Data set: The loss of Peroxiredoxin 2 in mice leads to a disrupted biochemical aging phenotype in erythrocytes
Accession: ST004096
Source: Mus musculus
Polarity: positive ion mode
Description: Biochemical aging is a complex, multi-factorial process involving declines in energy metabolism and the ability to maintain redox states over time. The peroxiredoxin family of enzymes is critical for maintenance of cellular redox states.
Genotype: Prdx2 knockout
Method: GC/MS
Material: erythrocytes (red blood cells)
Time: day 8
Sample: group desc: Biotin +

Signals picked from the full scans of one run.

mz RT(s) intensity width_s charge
206.2 985 3.2e5 6 -
72.3 985 2.9e5 2 -
206.2 1001 2.9e5 8 -
72.4 1003 2.7e5 4 -
206.3 1007 4.7e5 2 -
206.4 1009 3.2e5 5 -
72.5 1010 3.5e5 2 -
72.4 1013 3.6e5 1 -
206.3 1019 3.4e5 3 -
340.9 1020 3.6e5 1 -
206.2 1023 2.9e5 4 -
96.1 1027 2.9e5 3 -
206.5 1035 5.0e5 2 -
206.2 1039 3.4e5 2 -
311.3 1043 3.7e5 1 1
206.3 1053 2.7e5 4 -
206.1 1056 3.0e5 3 -
206.4 1060 3.1e5 2 -
206.2 1068 3.4e5 5 -
72.4 1078 3.6e5 3 -
